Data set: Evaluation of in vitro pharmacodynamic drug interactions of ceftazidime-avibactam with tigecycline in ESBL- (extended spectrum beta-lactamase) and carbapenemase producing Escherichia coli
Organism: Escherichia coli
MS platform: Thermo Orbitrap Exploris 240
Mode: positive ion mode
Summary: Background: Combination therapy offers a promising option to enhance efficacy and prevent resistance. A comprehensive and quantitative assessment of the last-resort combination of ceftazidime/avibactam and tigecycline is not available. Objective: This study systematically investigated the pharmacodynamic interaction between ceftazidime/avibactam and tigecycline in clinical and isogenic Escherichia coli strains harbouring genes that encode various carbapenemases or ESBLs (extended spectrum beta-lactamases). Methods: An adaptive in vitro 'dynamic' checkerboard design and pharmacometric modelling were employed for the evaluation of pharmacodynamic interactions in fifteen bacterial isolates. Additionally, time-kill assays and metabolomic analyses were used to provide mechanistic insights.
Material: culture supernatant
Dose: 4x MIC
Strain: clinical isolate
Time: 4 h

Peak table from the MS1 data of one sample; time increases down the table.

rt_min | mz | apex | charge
15.08 | 194.129 | 2.8e4 | -
15.09 | 90.055 | 1.2e6 | -
15.09 | 84.081 | 3.2e5 | -
15.09 | 255.155 | 4.0e4 | -
15.09 | 306.306 | 3.7e4 | -
15.09 | 122.063 | 3.4e4 | -
15.09 | 303.884 | 3.3e4 | -
15.09 | 209.103 | 2.9e4 | -
15.11 | 106.050 | 1.8e5 | -
15.11 | 148.077 | 9.2e4 | -
15.11 | 204.134 | 4.9e4 | -
15.11 | 147.076 | 3.6e4 | -
15.11 | 162.076 | 3.5e4 | -
15.11 | 200.164 | 3.1e4 | -
15.11 | 238.155 | 3.0e4 | -
15.12 | 133.098 | 3.7e4 | -
15.12 | 268.165 | 3.2e4 | -
15.12 | 250.118 | 3.0e4 | -
15.12 | 273.181 | 2.8e4 | -
15.14 | 526.431 | 3.1e4 | -
15.15 | 106.068 | 2.9e4 | -
15.17 | 375.735 | 4.5e4 | -
15.17 | 166.097 | 3.0e4 | -
15.18 | 822.051 | 3.1e4 | -
15.20 | 132.065 | 1.0e6 | -
15.20 | 236.139 | 3.2e4 | -
15.21 | 100.076 | 6.2e5 | -
15.21 | 731.358 | 4.1e4 | -
15.23 | 90.055 | 1.2e6 | -
15.23 | 120.081 | 9.6e5 | -
15.23 | 148.077 | 8.6e4 | -
15.23 | 121.065 | 8.2e4 | -
15.23 | 117.067 | 5.4e4 | -
15.23 | 283.175 | 3.0e4 | -
15.25 | 74.060 | 5.9e5 | -
15.25 | 388.292 | 5.1e4 | -
15.25 | 188.070 | 3.1e4 | -
15.26 | 115.086 | 4.4e5 | 1
15.26 | 184.133 | 3.0e4 | -
15.28 | 84.081 | 3.3e5 | -
